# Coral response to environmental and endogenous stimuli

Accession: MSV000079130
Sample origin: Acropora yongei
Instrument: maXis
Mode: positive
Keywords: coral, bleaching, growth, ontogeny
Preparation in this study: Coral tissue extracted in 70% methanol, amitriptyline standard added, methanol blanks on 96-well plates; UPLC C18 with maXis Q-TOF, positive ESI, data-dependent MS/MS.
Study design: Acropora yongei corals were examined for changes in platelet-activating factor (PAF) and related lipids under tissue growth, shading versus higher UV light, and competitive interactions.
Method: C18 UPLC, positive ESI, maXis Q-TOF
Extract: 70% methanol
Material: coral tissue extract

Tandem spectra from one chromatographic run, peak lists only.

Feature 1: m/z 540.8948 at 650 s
m/z (Th) = 99.0835; 129.9877; 135.0016; 156.0773; 158.9596; 200.9541; 202.9950; 226.9457; 242.9405; 252.8794; 253.1390; 258.9122; 268.9474; 268.9702; 270.2839; 305.0899; 434.8942; 441.2421; 446.9121; 503.4858; 538.5853; 539.2922
norm. int. = 9; 15; 12; 11; 14; 100; 10; 11; 10; 9; 15; 12; 9; 9; 10; 11; 11; 9; 13; 16; 10; 16

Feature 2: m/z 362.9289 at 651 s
m/z (Th) = 90.9761; 123.0755; 132.9840; 135.1177; 158.9652; 165.1260; 179.1658; 226.9532; 230.0666; 232.0567; 241.0620; 242.0617; 249.1721; 251.0826; 306.1310; 307.2393; 325.0469; 344.2234; 358.6799; 358.9362; 359.2568
norm. int. = 35; 17; 13; 14; 100; 11; 15; 29; 31; 19; 8; 18; 9; 20; 18; 12; 12; 15; 14; 9; 5

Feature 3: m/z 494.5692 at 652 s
m/z (Th) = 158.9626; 216.9324; 220.9253; 226.9559; 247.9923; 252.8707; 260.0702; 270.3239; 294.9326; 297.1377; 309.2133; 316.7937; 335.1965; 357.1475; 376.0110; 385.1774; 417.2975; 424.2783; 425.1683; 480.9340; 492.3087; 494.5655
norm. int. = 10; 5; 4; 5; 4; 7; 5; 5; 4; 4; 5; 6; 5; 5; 5; 6; 4; 4; 6; 5; 6; 100

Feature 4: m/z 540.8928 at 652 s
m/z (Th) = 141.1260; 158.9651; 173.0783; 181.0854; 197.9786; 200.9496; 201.9551; 202.9575; 211.0923; 226.9439; 251.1236; 263.1604; 269.9739; 272.2579; 304.9760; 356.2267; 461.4135; 475.2423; 488.8440; 500.4715; 539.2659; 539.3168
norm. int. = 15; 28; 14; 14; 13; 100; 11; 13; 13; 13; 16; 9; 10; 10; 10; 11; 13; 16; 13; 24; 10; 14

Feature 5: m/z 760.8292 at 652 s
m/z (Th) = 150.1286; 158.9676; 200.9510; 216.9243; 226.9493; 294.9401; 336.9301; 352.8961; 393.2954; 404.9260; 421.9059; 425.1478; 430.8996; 472.8895; 488.8704; 490.8834; 494.5721; 554.9012; 557.9009; 623.3682; 697.8449; 758.4617
norm. int. = 21; 42; 56; 32; 100; 32; 22; 25; 35; 26; 28; 21; 22; 20; 22; 19; 20; 18; 22; 21; 19; 22

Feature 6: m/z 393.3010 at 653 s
m/z (Th) = 98.0976; 109.0470; 121.0284; 150.0260; 150.0919; 158.9624; 206.0509; 219.1273; 254.9920; 279.1107; 281.1793; 293.1747; 347.1943; 353.1046; 373.2180; 391.2076
norm. int. = 89; 81; 80; 48; 100; 74; 59; 76; 65; 65; 96; 76; 91; 98; 74; 67

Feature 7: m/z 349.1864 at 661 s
m/z (Th) = 166.1589; 213.0668; 230.0585; 242.8460; 349.1856
norm. int. = 14; 13; 13; 6; 100

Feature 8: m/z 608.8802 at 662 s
m/z (Th) = 129.9885; 132.9871; 135.0029; 150.1295; 158.9652; 197.9848; 200.9532; 263.1782; 268.9434; 277.2076; 320.8681; 321.2425; 336.9299; 352.2099; 362.8212; 367.2280; 378.3401; 405.8502; 432.9207; 514.8818; 605.3972; 606.3377
norm. int. = 9; 10; 9; 7; 8; 12; 100; 10; 8; 7; 9; 8; 10; 8; 8; 9; 7; 10; 7; 7; 7; 7

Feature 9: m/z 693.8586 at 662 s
m/z (Th) = 150.9769; 158.9650; 200.9539; 216.9223; 217.9491; 226.9533; 227.9555; 270.9805; 284.9070; 285.9378; 294.9392; 329.9145; 352.9032; 363.9251; 382.3027; 404.9123; 420.8915; 428.8557; 567.4688; 627.5580; 691.4669; 691.5077
norm. int. = 14; 28; 43; 51; 14; 100; 12; 13; 14; 12; 30; 18; 50; 12; 15; 18; 30; 12; 17; 12; 19; 16

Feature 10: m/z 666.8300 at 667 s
m/z (Th) = 158.9655; 182.0538; 190.9183; 200.9543; 208.8912; 226.9499; 228.9684; 243.9434; 262.8820; 283.2602; 294.9381; 306.9384; 319.2131; 324.9849; 327.0151; 339.1274; 413.9125; 420.8977; 598.1368; 607.3810; 664.4236; 664.4838
norm. int. = 25; 12; 15; 39; 18; 100; 15; 15; 12; 18; 15; 12; 13; 18; 22; 13; 15; 18; 15; 16; 16; 14

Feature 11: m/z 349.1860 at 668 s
m/z (Th) = 164.9362; 166.9743; 193.0801; 228.0375; 242.0663; 266.0534; 305.1451; 332.2177; 337.0559; 347.2044; 349.1824
norm. int. = 10; 14; 7; 6; 10; 5; 6; 7; 9; 7; 100

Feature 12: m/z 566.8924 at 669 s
m/z (Th) = 158.9632; 160.9707; 165.0896; 200.9545; 216.9258; 226.0327; 226.9505; 227.9564; 230.9239; 237.1070; 256.8889; 265.9660; 294.9340; 317.1647; 335.1480; 336.9319; 391.1870; 455.3191; 500.2917; 564.5986; 565.2419; 565.3455
norm. int. = 59; 6; 5; 7; 8; 9; 100; 22; 6; 6; 7; 7; 8; 6; 7; 7; 6; 7; 7; 7; 8; 5

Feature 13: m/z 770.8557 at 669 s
m/z (Th) = 150.1281; 158.9632; 205.0831; 210.1327; 218.9176; 226.9507; 286.9039; 294.9362; 315.0735; 346.8636; 352.8899; 362.9254; 389.3038; 416.8774; 430.9141; 482.8725; 505.3254; 540.8956; 566.9011; 597.4944; 642.8395; 703.8328
norm. int. = 8; 19; 8; 7; 10; 100; 7; 19; 9; 7; 7; 32; 9; 9; 33; 8; 7; 7; 7; 7; 9; 7

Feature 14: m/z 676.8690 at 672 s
m/z (Th) = 129.9827; 136.0046; 158.9619; 190.9237; 200.9509; 201.0475; 201.9571; 216.9110; 218.9175; 226.9506; 227.9605; 260.9332; 294.9963; 335.8805; 336.9275; 366.1381; 368.2431; 404.9065; 430.9268; 574.4961; 643.4398; 673.5604
norm. int. = 12; 12; 12; 11; 100; 14; 13; 10; 13; 36; 12; 13; 11; 17; 35; 11; 11; 20; 11; 14; 11; 20

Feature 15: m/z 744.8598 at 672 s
m/z (Th) = 129.9895; 141.1609; 182.1073; 197.9834; 200.9495; 207.9744; 226.9498; 265.9670; 336.9259; 343.8861; 358.2150; 362.9273; 379.9083; 404.9175; 413.1513; 430.9212; 446.8995; 480.8535; 514.8854; 541.2991; 582.7347; 709.3646
norm. int. = 16; 18; 18; 19; 93; 16; 46; 18; 100; 16; 21; 23; 18; 18; 16; 25; 19; 20; 18; 18; 18; 16

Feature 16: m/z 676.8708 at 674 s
m/z (Th) = 107.9707; 158.9635; 167.0539; 181.0746; 200.9510; 201.9569; 226.9494; 250.2590; 268.8554; 270.9721; 272.8644; 299.1396; 333.0050; 335.1802; 336.9270; 362.9133; 404.9118; 428.9374; 435.2626; 573.5324; 674.4205; 674.5052
norm. int. = 14; 9; 12; 8; 100; 9; 11; 9; 18; 11; 12; 8; 9; 10; 44; 18; 12; 9; 10; 11; 9; 9

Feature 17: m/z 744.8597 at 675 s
m/z (Th) = 129.9853; 158.9632; 200.9511; 226.9476; 234.8932; 268.9409; 270.9795; 272.9434; 294.9456; 295.1123; 295.9403; 335.2569; 336.9275; 338.9840; 368.9765; 404.9061; 404.9382; 419.2084; 452.8250; 466.7963; 472.8995; 498.8943
norm. int. = 15; 27; 51; 24; 15; 26; 14; 13; 16; 15; 27; 14; 100; 22; 15; 23; 23; 14; 14; 13; 21; 15

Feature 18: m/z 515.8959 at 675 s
m/z (Th) = 107.9655; 123.1124; 135.0083; 136.0532; 158.9630; 175.0388; 175.9559; 182.8949; 189.0117; 197.9721; 200.9556; 226.9524; 230.9508; 235.1373; 243.9402; 255.0737; 280.1514; 294.9312; 304.2348; 393.2991; 419.1432; 480.7616
norm. int. = 16; 13; 18; 15; 100; 16; 19; 14; 18; 15; 14; 28; 15; 16; 14; 18; 15; 18; 20; 15; 15; 23

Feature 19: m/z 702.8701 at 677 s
m/z (Th) = 158.9652; 179.1002; 216.9215; 218.9104; 226.9498; 227.9554; 242.9172; 243.9329; 285.9120; 294.9359; 295.9457; 301.2105; 320.1469; 362.9251; 363.9308; 395.8747; 428.8654; 430.9072; 437.8720; 565.0919; 573.4917; 690.1420
norm. int. = 22; 5; 10; 7; 100; 6; 7; 7; 6; 24; 6; 6; 8; 24; 6; 8; 6; 12; 9; 6; 8; 7

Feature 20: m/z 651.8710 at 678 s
m/z (Th) = 158.9552; 174.9537; 174.9984; 175.9501; 198.9328; 200.9489; 207.1218; 226.9148; 226.9499; 227.9713; 228.9459; 243.9398; 280.8933; 281.9416; 313.2691; 326.8763; 362.9165; 394.8735; 421.9082; 468.3777; 511.4294; 516.3785
norm. int. = 21; 19; 14; 19; 21; 16; 13; 14; 100; 21; 14; 20; 13; 16; 19; 14; 28; 15; 16; 18; 19; 13

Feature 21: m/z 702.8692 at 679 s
m/z (Th) = 129.9917; 158.9608; 200.9483; 216.9213; 217.9321; 218.9233; 226.9504; 227.9533; 228.9621; 267.0573; 294.9361; 295.9437; 298.0526; 298.8678; 326.9031; 333.9537; 362.9220; 369.0951; 375.2263; 430.9134; 570.3766; 699.4882
norm. int. = 4; 4; 9; 5; 4; 6; 100; 10; 6; 5; 13; 5; 5; 5; 5; 6; 27; 5; 6; 11; 5; 5

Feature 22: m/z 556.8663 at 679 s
m/z (Th) = 107.9645; 149.0156; 150.1279; 158.9632; 177.0800; 200.9528; 201.9570; 216.9216; 217.0891; 218.9156; 226.0474; 226.9503; 233.0758; 294.9425; 329.2389; 357.1985; 372.1601; 381.4352; 397.1765; 420.2890; 443.2795; 554.3720
norm. int. = 18; 15; 18; 59; 14; 22; 17; 100; 16; 60; 17; 95; 18; 14; 17; 15; 17; 14; 17; 21; 18; 18

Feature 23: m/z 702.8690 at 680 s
m/z (Th) = 135.0015; 147.0013; 158.9617; 200.9548; 226.9501; 226.9807; 227.9521; 276.9430; 281.0250; 294.9377; 333.1797; 362.9261; 366.9496; 369.8871; 389.0837; 393.2957; 430.9144; 432.9286; 497.3933; 498.2104; 502.9301; 631.8213
norm. int. = 4; 7; 4; 7; 100; 8; 4; 4; 4; 22; 4; 23; 4; 5; 4; 5; 9; 5; 4; 4; 7; 5

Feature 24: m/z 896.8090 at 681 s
m/z (Th) = 158.9670; 200.9515; 226.9471; 338.9732; 362.9287; 404.9364; 420.8932; 430.9174; 489.8898; 556.8528; 596.9007; 624.8425; 634.9084; 666.8246; 692.8223; 692.8881; 693.8366; 760.7786; 760.7936; 761.8748; 826.8615; 828.7911
norm. int. = 14; 13; 100; 15; 16; 14; 26; 20; 13; 17; 12; 43; 14; 14; 13; 15; 16; 13; 12; 16; 17; 13

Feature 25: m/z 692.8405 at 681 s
m/z (Th) = 158.9670; 200.9511; 211.0076; 216.9227; 218.9210; 226.9530; 267.9786; 282.9800; 284.9083; 286.9071; 287.1566; 352.9004; 353.9162; 354.9530; 404.9222; 411.1715; 421.8917; 422.9576; 488.8773; 508.5648; 589.8955; 645.8146
norm. int. = 64; 58; 23; 56; 45; 100; 30; 25; 31; 21; 28; 32; 30; 22; 23; 23; 22; 24; 28; 21; 29; 22

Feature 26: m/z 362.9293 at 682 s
m/z (Th) = 90.9724; 123.0781; 134.0941; 158.9653; 184.2053; 193.0910; 195.0956; 215.0361; 226.9518; 227.0238; 230.0597; 232.0639; 240.0548; 241.0670; 248.0569; 253.0720; 325.3647; 333.1503; 347.2190; 361.1700; 361.2267; 361.2532
norm. int. = 41; 19; 20; 100; 23; 17; 22; 27; 23; 22; 65; 25; 20; 24; 13; 17; 20; 28; 18; 15; 26; 12

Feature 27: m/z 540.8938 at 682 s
m/z (Th) = 129.9836; 158.9618; 164.0758; 200.9492; 203.0671; 213.0446; 216.9196; 226.9532; 245.9114; 268.9273; 277.1415; 298.9503; 336.9278; 337.1068; 386.2308; 455.3609; 479.3444; 488.8636; 500.3711; 521.6401; 538.6072; 539.3419
norm. int. = 10; 16; 13; 100; 10; 12; 12; 17; 13; 10; 12; 13; 9; 10; 15; 7; 10; 10; 10; 13; 9; 12

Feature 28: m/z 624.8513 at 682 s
m/z (Th) = 128.9794; 135.0004; 148.9330; 158.9585; 200.9509; 201.0360; 216.9221; 218.9170; 226.9502; 245.1006; 265.9557; 285.9503; 294.9374; 311.2936; 336.9242; 338.8703; 340.3547; 397.2240; 407.4388; 502.8806; 621.4289; 622.5853
norm. int. = 21; 36; 15; 27; 64; 22; 46; 21; 100; 20; 16; 16; 31; 16; 15; 19; 18; 19; 16; 14; 15; 16

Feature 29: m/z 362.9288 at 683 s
m/z (Th) = 90.9737; 123.0769; 135.0498; 137.1113; 149.0251; 149.1126; 158.9638; 161.9666; 180.1384; 193.0742; 226.9536; 230.0616; 232.0527; 240.0512; 241.0204; 249.1078; 279.1891; 308.1451; 331.2529; 360.0094; 360.1491; 361.1850
norm. int. = 24; 34; 14; 22; 20; 18; 100; 13; 14; 16; 19; 15; 18; 24; 14; 18; 16; 18; 17; 14; 12; 17

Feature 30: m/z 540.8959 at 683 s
m/z (Th) = 132.9878; 158.9616; 161.0132; 174.9411; 200.9506; 201.9482; 226.9537; 230.9263; 242.9338; 266.9821; 268.9563; 277.9535; 297.1222; 320.2263; 337.1357; 369.2360; 405.1358; 409.2400; 471.3429; 505.2481; 538.3936; 539.3089
norm. int. = 11; 8; 9; 8; 100; 8; 15; 8; 8; 10; 20; 10; 11; 7; 8; 7; 7; 8; 7; 9; 9; 17

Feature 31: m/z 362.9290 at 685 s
m/z (Th) = 90.9767; 149.0206; 158.9637; 163.1342; 173.0750; 179.1450; 205.1629; 226.9497; 230.0598; 232.0564; 233.0548; 240.0581; 243.0551; 247.1335; 295.1264; 307.1894; 308.1598; 314.6709; 331.3588; 346.2041; 354.0989; 361.1440
norm. int. = 25; 46; 78; 22; 36; 38; 35; 100; 30; 58; 42; 40; 29; 25; 35; 26; 31; 31; 32; 22; 28; 36

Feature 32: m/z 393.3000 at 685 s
m/z (Th) = 110.0967; 121.0347; 127.0453; 147.0424; 149.0182; 151.0317; 158.9620; 182.0806; 188.9244; 189.0448; 226.9358; 251.1227; 293.2354; 300.2425; 309.1808; 318.2643; 331.2102; 369.1987; 376.1795; 391.2029; 391.2421; 393.2962
norm. int. = 55; 28; 33; 46; 42; 37; 39; 34; 32; 43; 39; 43; 32; 42; 35; 34; 36; 30; 33; 36; 38; 100

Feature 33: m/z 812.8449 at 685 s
m/z (Th) = 139.9953; 150.1265; 151.1368; 158.9620; 200.9515; 226.9490; 243.9422; 265.9627; 335.9536; 336.9256; 337.9300; 393.2365; 404.9149; 420.9425; 430.9139; 471.9232; 472.9017; 498.8934; 519.2755; 540.8832; 608.8691; 708.8046
norm. int. = 18; 100; 16; 19; 23; 49; 20; 16; 15; 28; 15; 16; 37; 17; 21; 19; 61; 38; 19; 26; 31; 17

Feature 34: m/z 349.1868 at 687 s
m/z (Th) = 148.0805; 150.1413; 182.1570; 212.0685; 214.0467; 218.0396; 232.0639; 297.2382; 330.3185; 333.1712; 347.1847; 347.3034; 349.1847
norm. int. = 10; 13; 10; 12; 8; 11; 6; 12; 9; 8; 8; 3; 100

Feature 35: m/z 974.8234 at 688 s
m/z (Th) = 107.9695; 197.9793; 226.9553; 362.9214; 426.8990; 430.9142; 431.9096; 439.8162; 464.8756; 481.1975; 498.8183; 498.9046; 566.8645; 566.9007; 574.8724; 593.1137; 634.8677; 634.9161; 635.8817; 647.9148; 692.8512; 789.5067
norm. int. = 14; 17; 72; 43; 21; 100; 13; 15; 17; 14; 16; 56; 23; 30; 18; 15; 25; 18; 17; 15; 16; 14

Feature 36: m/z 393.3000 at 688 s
m/z (Th) = 108.0812; 135.0811; 158.9681; 174.1277; 200.9502; 201.0828; 207.1445; 219.2196; 260.2380; 261.1409; 279.1640; 281.1772; 294.0558; 305.7560; 310.2721; 319.1369; 333.2874; 335.1866; 391.2162; 393.2978
norm. int. = 79; 93; 100; 66; 81; 93; 81; 78; 28; 59; 72; 91; 53; 85; 36; 74; 48; 97; 85; 83

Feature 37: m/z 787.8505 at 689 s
m/z (Th) = 158.9656; 200.9528; 226.9529; 243.9470; 294.9445; 310.9296; 311.9254; 323.2028; 336.9297; 362.9362; 378.9175; 381.0574; 394.2935; 430.9080; 446.9022; 447.8746; 447.9166; 448.9535; 514.9073; 572.8654; 593.0459; 608.8966
norm. int. = 19; 17; 100; 26; 25; 20; 19; 16; 26; 19; 40; 16; 23; 27; 23; 18; 20; 16; 25; 17; 18; 18

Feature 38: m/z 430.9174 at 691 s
m/z (Th) = 90.9701; 150.1012; 158.9619; 226.9511; 227.9455; 294.9383; 299.1089; 301.0671; 311.3014; 373.2246; 375.2073; 402.2019; 428.2416; 429.2719; 429.3210
norm. int. = 8; 11; 100; 28; 9; 7; 7; 9; 8; 9; 10; 5; 6; 9; 5

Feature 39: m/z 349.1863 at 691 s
m/z (Th) = 129.9827; 174.1212; 230.0594; 234.1041; 237.1130; 240.0424; 268.1025; 345.0053; 346.1447; 349.1833
norm. int. = 17; 16; 14; 17; 17; 5; 13; 8; 10; 100

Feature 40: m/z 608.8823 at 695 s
m/z (Th) = 101.0641; 129.9825; 130.9850; 158.9603; 182.0346; 184.9731; 200.9505; 201.9506; 216.9224; 226.9490; 242.9244; 265.1417; 265.9606; 268.9431; 278.1429; 316.8593; 332.2825; 336.9246; 393.3067; 413.2721; 447.9151; 553.1089
norm. int. = 9; 8; 8; 16; 8; 7; 100; 8; 6; 12; 7; 7; 7; 9; 6; 6; 7; 17; 6; 7; 6; 9

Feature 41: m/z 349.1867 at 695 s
m/z (Th) = 157.0580; 216.0469; 242.0597; 345.3486; 347.0038; 349.1830
norm. int. = 10; 18; 12; 8; 7; 100

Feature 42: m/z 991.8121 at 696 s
m/z (Th) = 158.9623; 200.9512; 226.9534; 259.0492; 294.9330; 295.1121; 343.2216; 430.9165; 435.2168; 435.9021; 447.8915; 473.1639; 488.8942; 511.2695; 571.8653; 583.8713; 615.8253; 634.8705; 650.8602; 718.8454; 739.9156; 908.8160
norm. int. = 21; 20; 100; 16; 35; 17; 23; 35; 16; 17; 30; 19; 17; 24; 20; 24; 17; 18; 19; 17; 16; 17

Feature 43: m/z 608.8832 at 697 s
m/z (Th) = 134.9951; 158.9672; 200.9521; 201.9574; 213.2374; 226.9537; 227.9524; 242.9284; 268.9449; 270.9696; 273.0861; 279.1177; 300.9889; 336.9265; 355.1420; 363.1753; 402.8702; 445.6606; 449.2093; 494.2845; 572.3777; 607.3095
norm. int. = 9; 23; 100; 17; 10; 18; 11; 11; 11; 10; 10; 10; 10; 17; 14; 9; 9; 10; 10; 13; 14; 10

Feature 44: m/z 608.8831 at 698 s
m/z (Th) = 90.9801; 133.9798; 158.9673; 200.9523; 226.9493; 249.1569; 257.0371; 291.1584; 294.9284; 301.1656; 327.0851; 330.0613; 336.9280; 337.0032; 346.9544; 347.2918; 351.0664; 404.9228; 446.8974; 472.3409; 543.5019; 545.3149
norm. int. = 9; 10; 13; 100; 22; 8; 10; 7; 8; 8; 9; 7; 31; 7; 8; 8; 7; 7; 10; 8; 9; 7

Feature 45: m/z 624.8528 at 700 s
m/z (Th) = 107.9686; 158.9663; 197.9721; 200.9510; 201.9513; 206.0415; 216.9247; 218.9202; 222.9135; 226.9503; 228.9530; 265.9753; 268.9646; 270.9797; 284.9013; 339.1672; 340.3424; 393.2890; 411.1914; 422.9000; 541.4099; 622.4066
norm. int. = 21; 31; 27; 100; 17; 21; 41; 28; 14; 70; 13; 17; 17; 29; 16; 13; 15; 15; 16; 14; 14; 17

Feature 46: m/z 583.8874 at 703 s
m/z (Th) = 107.9654; 151.1453; 158.9640; 174.9508; 175.9497; 200.1049; 216.9274; 218.9075; 226.9510; 242.9267; 243.9445; 265.2090; 279.1687; 280.1138; 336.9291; 361.1619; 398.2197; 408.2101; 471.3304; 517.4568; 549.3481; 581.2847
norm. int. = 49; 14; 51; 15; 26; 14; 21; 18; 100; 12; 67; 14; 22; 23; 22; 16; 14; 13; 17; 18; 13; 13

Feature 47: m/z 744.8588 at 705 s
m/z (Th) = 158.9608; 200.9524; 202.9683; 226.9522; 227.9548; 268.9428; 294.9420; 325.0604; 336.9297; 337.9485; 352.9728; 362.9321; 404.9112; 405.9264; 465.2162; 469.9198; 472.8969; 472.9272; 516.9384; 520.8507; 536.8271; 650.8880
norm. int. = 40; 94; 20; 34; 18; 34; 26; 18; 100; 21; 19; 21; 53; 17; 17; 17; 17; 18; 20; 18; 17; 17

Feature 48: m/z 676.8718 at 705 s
m/z (Th) = 158.9613; 200.9526; 206.0734; 208.8999; 226.9513; 243.9404; 253.1169; 268.9383; 270.9712; 294.9318; 306.2381; 336.9265; 340.3418; 363.2578; 381.3000; 404.9171; 420.8857; 430.9129; 498.8998; 521.8550; 639.2021; 674.6340
norm. int. = 17; 100; 9; 8; 30; 10; 9; 8; 8; 9; 9; 36; 11; 9; 11; 9; 9; 8; 8; 8; 8; 9

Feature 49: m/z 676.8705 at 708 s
m/z (Th) = 106.9515; 135.0017; 200.9528; 201.9510; 203.0642; 218.9232; 226.9499; 233.1122; 239.9589; 265.9688; 270.9786; 294.9413; 336.9271; 345.9000; 352.9009; 354.9001; 383.9227; 426.9160; 515.2327; 541.2754; 609.0683; 614.5569
norm. int. = 12; 11; 100; 9; 11; 10; 51; 11; 11; 12; 9; 14; 35; 11; 9; 11; 15; 9; 9; 9; 10; 11

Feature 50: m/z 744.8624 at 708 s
m/z (Th) = 158.9626; 242.9586; 265.9623; 312.8549; 336.9233; 338.9875; 362.9270; 382.3101; 401.2201; 404.9097; 405.9045; 430.9057; 461.3556; 472.8982; 473.8960; 540.8803; 542.9575; 556.8738; 557.8981; 566.8935; 608.8779; 613.5657
norm. int. = 20; 20; 19; 16; 38; 16; 18; 14; 16; 100; 14; 24; 14; 37; 14; 38; 17; 14; 21; 15; 28; 15

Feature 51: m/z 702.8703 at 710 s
m/z (Th) = 158.9636; 200.9523; 226.9508; 227.9513; 294.9348; 295.9408; 329.2079; 354.8832; 362.9304; 413.2743; 420.9113; 426.8771; 430.9122; 431.9128; 458.1405; 466.8286; 498.9073; 499.9597; 500.9113; 501.0148; 673.8038; 688.1372
norm. int. = 14; 10; 100; 10; 36; 11; 10; 10; 90; 9; 11; 9; 83; 18; 12; 11; 34; 15; 10; 11; 10; 10

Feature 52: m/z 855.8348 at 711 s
m/z (Th) = 226.9518; 243.9379; 263.1313; 295.9451; 313.9335; 336.9185; 362.9269; 378.9149; 379.9054; 380.9086; 420.9011; 430.9149; 446.9153; 447.9094; 515.8937; 557.0505; 565.2297; 583.8828; 650.8491; 742.8837; 812.7448; 853.5788
norm. int. = 100; 29; 18; 20; 19; 19; 45; 21; 21; 16; 21; 30; 33; 51; 46; 17; 17; 23; 18; 18; 21; 17

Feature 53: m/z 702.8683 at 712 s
m/z (Th) = 90.9854; 158.9646; 176.9718; 216.9406; 223.0923; 226.9507; 227.9572; 228.9595; 239.0848; 265.9597; 294.9404; 340.3748; 360.9250; 362.9253; 425.8938; 430.9078; 455.0987; 462.9012; 498.8933; 500.9289; 532.3637; 646.7767
norm. int. = 6; 27; 7; 6; 8; 100; 15; 6; 6; 6; 27; 6; 7; 25; 6; 16; 8; 7; 6; 6; 6; 6

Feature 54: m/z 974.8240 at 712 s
m/z (Th) = 158.9651; 226.9504; 227.9512; 266.9667; 294.9364; 362.9303; 411.0147; 430.9107; 437.2090; 437.8667; 498.8979; 499.8953; 566.8937; 567.8913; 568.9105; 616.8201; 634.8776; 702.8682; 770.8505; 771.8199; 793.8136; 880.8983
norm. int. = 47; 62; 12; 12; 18; 31; 11; 100; 11; 14; 45; 11; 46; 14; 13; 12; 20; 15; 12; 11; 13; 11

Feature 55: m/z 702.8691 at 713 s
m/z (Th) = 158.9644; 165.0542; 226.9515; 227.9584; 232.9004; 244.9791; 294.9387; 336.9369; 340.2505; 362.9270; 365.2372; 371.2597; 395.1735; 412.8532; 437.8840; 499.1628; 499.9724; 531.8779; 563.8152; 571.4537; 631.4430; 645.5939
norm. int. = 21; 4; 100; 12; 5; 5; 16; 4; 5; 20; 7; 4; 4; 5; 6; 5; 6; 5; 6; 4; 4; 5

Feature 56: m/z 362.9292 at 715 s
m/z (Th) = 90.9734; 104.9692; 123.0404; 123.0801; 158.9628; 179.1410; 193.1504; 213.1564; 226.9518; 227.9529; 228.9545; 230.0605; 231.0673; 234.1176; 240.0616; 251.1367; 280.1932; 297.3064; 316.1960; 329.2952; 344.2241; 351.1634
norm. int. = 58; 25; 29; 34; 100; 60; 41; 22; 33; 24; 25; 61; 36; 27; 28; 36; 40; 27; 25; 31; 24; 24

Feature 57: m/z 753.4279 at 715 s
m/z (Th) = 200.9668; 218.9265; 226.9507; 283.1223; 379.9195; 394.8833; 469.9305; 516.8955; 520.3309; 548.8899; 608.8810; 624.9157; 625.4183; 625.4681; 643.3427; 685.1712; 685.4379; 686.4484; 687.4432; 709.3817; 710.3793; 711.3761
norm. int. = 17; 21; 61; 19; 17; 25; 21; 16; 17; 16; 17; 20; 18; 17; 20; 16; 100; 28; 31; 23; 20; 17

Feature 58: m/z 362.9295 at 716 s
m/z (Th) = 90.9763; 123.0767; 123.1177; 125.1242; 135.1110; 139.1121; 158.9651; 159.9707; 161.0195; 179.1383; 215.0376; 226.9448; 230.0680; 231.0643; 232.0555; 233.0592; 239.0490; 240.0730; 269.0630; 295.0768; 360.7944
norm. int. = 48; 63; 26; 10; 16; 22; 100; 33; 38; 28; 23; 33; 35; 26; 27; 10; 22; 57; 16; 24; 25

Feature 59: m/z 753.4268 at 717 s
m/z (Th) = 158.9602; 200.9500; 216.9208; 218.9248; 242.9262; 337.9319; 344.8722; 344.9260; 362.9234; 371.2533; 407.0401; 412.8449; 489.9590; 685.4400; 685.5120; 686.4395; 687.4515; 709.3870; 710.3862; 711.3650; 712.3826; 741.7792
norm. int. = 10; 10; 9; 9; 11; 10; 12; 11; 10; 10; 13; 12; 10; 100; 17; 41; 15; 11; 19; 13; 11; 11

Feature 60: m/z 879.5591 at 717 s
m/z (Th) = 107.9673; 158.9643; 215.1066; 215.2594; 217.0706; 217.1038; 218.0599; 218.1064; 219.2016; 294.9388; 336.9315; 404.9109; 423.1895; 430.9749; 469.9290; 472.9597; 540.8956; 554.4056; 556.8497; 609.8850; 718.8365; 875.6417
norm. int. = 15; 13; 16; 14; 11; 100; 15; 20; 13; 15; 18; 34; 13; 11; 17; 11; 20; 13; 13; 12; 11; 11

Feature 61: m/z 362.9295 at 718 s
m/z (Th) = 90.9780; 92.8574; 105.0750; 123.0401; 123.0770; 134.0993; 150.1261; 158.9626; 159.1156; 163.0966; 179.1448; 180.1527; 226.9617; 229.0805; 230.0612; 232.0591; 233.1892; 240.0494; 242.0529; 307.2258; 345.2245; 352.1291
norm. int. = 31; 21; 32; 21; 54; 61; 29; 100; 31; 32; 24; 23; 24; 21; 34; 55; 25; 24; 28; 29; 21; 22

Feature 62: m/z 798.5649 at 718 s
m/z (Th) = 120.0801; 121.0854; 135.9749; 136.1122; 137.1138; 181.0835; 200.9494; 218.9183; 226.9516; 227.9643; 287.1678; 294.9391; 355.9598; 459.0097; 465.2172; 488.8966; 529.1188; 624.8644; 649.8032; 676.8783; 692.8445; 795.5054
norm. int. = 8; 6; 7; 100; 19; 8; 6; 7; 15; 6; 6; 6; 6; 6; 6; 6; 6; 8; 7; 7; 6; 16

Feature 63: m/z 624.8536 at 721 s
m/z (Th) = 129.9899; 150.1334; 158.9637; 197.9785; 200.9494; 202.9518; 205.0524; 216.9189; 218.9154; 226.9498; 243.1273; 265.1801; 269.9608; 284.9127; 294.9422; 300.2400; 352.8976; 355.1493; 399.3069; 488.2984; 555.3325; 623.2687
norm. int. = 14; 13; 33; 14; 27; 13; 16; 12; 15; 100; 12; 14; 12; 13; 13; 17; 16; 14; 12; 13; 14; 12
